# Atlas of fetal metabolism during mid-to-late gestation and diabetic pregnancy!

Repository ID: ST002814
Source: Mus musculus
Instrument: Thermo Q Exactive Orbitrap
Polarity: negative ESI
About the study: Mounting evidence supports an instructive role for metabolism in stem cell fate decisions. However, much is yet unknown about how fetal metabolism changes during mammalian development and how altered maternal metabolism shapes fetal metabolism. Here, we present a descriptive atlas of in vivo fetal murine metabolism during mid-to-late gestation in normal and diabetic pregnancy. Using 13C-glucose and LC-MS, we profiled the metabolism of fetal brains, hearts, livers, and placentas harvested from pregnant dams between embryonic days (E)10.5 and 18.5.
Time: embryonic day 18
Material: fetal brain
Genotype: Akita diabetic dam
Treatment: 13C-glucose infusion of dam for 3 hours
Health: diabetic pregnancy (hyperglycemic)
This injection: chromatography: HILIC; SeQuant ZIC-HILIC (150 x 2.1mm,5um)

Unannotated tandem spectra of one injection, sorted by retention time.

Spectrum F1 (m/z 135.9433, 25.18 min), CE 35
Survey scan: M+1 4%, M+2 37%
109.912 [1]  109.940 [100]  109.971 [1]  135.943 [69]

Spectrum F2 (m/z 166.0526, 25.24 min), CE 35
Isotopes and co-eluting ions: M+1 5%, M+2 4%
68.994 [5]  79.956 [36]  80.963 [3]  122.966 [1]  166.052 [100]

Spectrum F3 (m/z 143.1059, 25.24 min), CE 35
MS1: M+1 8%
64.943 [1]  78.998 [2]  83.048 [1]  85.894 [2]  98.905 [1]  99.043 [8]  143.106 [100]

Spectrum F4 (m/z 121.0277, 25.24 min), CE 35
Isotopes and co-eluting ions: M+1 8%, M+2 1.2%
62.046 [4]  79.956 [7]  93.033 [20]  94.992 [10]  121.028 [100]

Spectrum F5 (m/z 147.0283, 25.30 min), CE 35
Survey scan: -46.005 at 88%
70.883 [76]  80.973 [69]  81.001 [79]  141.088 [79]  147.028 [100]

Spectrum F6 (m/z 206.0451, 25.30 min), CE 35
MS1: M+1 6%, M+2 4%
79.956 [6]  88.002 [2]  125.908 [1]  166.053 [100]  182.007 [2]  197.766 [2]

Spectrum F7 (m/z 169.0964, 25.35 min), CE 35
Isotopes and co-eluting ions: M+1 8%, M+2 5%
71.012 [8]  91.919 [2]  98.020 [1]  125.095 [4]  142.122 [2]  169.096 [100]

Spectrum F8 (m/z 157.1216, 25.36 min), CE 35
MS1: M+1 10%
61.058 [2]  90.969 [3]  113.059 [10]  113.096 [2]  114.062 [2]  157.122 [100]

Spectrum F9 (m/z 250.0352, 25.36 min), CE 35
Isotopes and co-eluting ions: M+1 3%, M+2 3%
65.089 [1]  73.905 [1]  79.956 [3]  137.023 [2]  164.065 [2]  166.052 [100]  171.074 [1]  199.033 [1]  219.815 [1]

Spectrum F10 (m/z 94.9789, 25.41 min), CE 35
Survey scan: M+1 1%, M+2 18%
76.968 [100]  94.979 [79]

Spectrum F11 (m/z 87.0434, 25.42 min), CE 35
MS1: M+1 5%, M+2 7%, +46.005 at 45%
54.261 [2]  58.853 [2]  62.157 [2]  70.041 [3]  82.435 [4]  87.043 [100]

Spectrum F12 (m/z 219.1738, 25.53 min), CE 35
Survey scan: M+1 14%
219.095 [1]  219.114 [1]  219.174 [100]  219.208 [1]  219.264 [1]

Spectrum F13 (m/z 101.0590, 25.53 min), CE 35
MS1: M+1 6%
56.994 [68]  60.992 [43]  61.987 [2]  71.938 [1]  73.028 [3]  76.019 [1]  99.041 [2]  101.059 [100]

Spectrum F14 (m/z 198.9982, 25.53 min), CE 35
58.992 [22]  68.994 [27]  80.946 [2]  91.034 [1]  128.995 [100]  130.000 [1]  146.986 [15]  155.106 [2]  180.943 [3]

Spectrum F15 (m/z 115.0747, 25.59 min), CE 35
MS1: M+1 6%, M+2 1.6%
68.994 [8]  71.012 [71]  71.049 [12]  87.055 [6]  115.075 [100]

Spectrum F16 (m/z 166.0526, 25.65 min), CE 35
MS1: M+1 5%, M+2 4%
68.994 [6]  79.956 [37]  80.963 [3]  122.966 [1]  166.052 [100]

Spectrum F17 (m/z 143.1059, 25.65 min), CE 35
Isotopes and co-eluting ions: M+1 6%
59.012 [1]  78.998 [4]  82.977 [1]  99.043 [7]  143.106 [100]

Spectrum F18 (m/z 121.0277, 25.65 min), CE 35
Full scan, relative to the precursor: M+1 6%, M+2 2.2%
59.918 [3]  79.956 [8]  93.033 [13]  94.991 [5]  121.028 [100]

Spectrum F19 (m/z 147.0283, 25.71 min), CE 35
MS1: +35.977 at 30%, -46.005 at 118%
51.358 [38]  51.587 [42]  51.992 [42]  60.274 [44]  63.304 [52]  81.490 [46]  147.027 [100]

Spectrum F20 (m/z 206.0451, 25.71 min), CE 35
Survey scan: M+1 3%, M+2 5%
53.931 [1]  74.961 [1]  79.956 [7]  133.033 [2]  166.032 [2]  166.053 [100]  204.215 [2]

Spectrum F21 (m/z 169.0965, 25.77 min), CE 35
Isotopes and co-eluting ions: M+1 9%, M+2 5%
66.033 [3]  71.012 [6]  81.916 [2]  84.081 [2]  111.066 [2]  125.095 [5]  131.895 [2]  140.070 [2]  142.122 [3]  164.015 [2]  169.096 [100]

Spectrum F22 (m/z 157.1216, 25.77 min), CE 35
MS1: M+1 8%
60.053 [1]  90.970 [4]  100.857 [2]  113.059 [9]  157.122 [100]

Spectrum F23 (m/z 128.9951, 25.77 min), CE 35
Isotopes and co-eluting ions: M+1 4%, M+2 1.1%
58.992 [73]  68.994 [69]  85.028 [9]  128.995 [100]

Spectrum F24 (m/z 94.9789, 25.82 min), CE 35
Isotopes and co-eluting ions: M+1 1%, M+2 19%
76.968 [100]  94.979 [84]

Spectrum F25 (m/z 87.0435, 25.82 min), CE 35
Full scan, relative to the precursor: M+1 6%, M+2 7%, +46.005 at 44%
65.985 [2]  87.043 [100]

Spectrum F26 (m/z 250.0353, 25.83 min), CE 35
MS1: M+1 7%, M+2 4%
54.009 [1]  54.952 [1]  57.042 [1]  79.955 [3]  137.023 [2]  166.052 [100]

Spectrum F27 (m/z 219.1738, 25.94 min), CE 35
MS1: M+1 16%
219.095 [1]  219.114 [1]  219.139 [1]  219.174 [100]  219.219 [1]  219.262 [1]

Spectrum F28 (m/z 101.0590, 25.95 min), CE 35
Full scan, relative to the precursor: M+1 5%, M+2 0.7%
56.994 [87]  60.992 [49]  61.987 [3]  69.983 [1]  73.028 [4]  99.041 [4]  101.059 [100]

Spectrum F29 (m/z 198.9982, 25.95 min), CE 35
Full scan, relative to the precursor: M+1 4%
58.992 [21]  68.994 [28]  78.019 [2]  120.103 [2]  121.134 [1]  128.995 [100]  130.991 [2]  137.095 [2]  146.986 [14]  155.106 [2]  180.942 [3]

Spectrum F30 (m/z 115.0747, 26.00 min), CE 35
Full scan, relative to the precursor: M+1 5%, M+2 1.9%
59.012 [3]  68.994 [8]  71.012 [60]  71.049 [9]  115.075 [100]
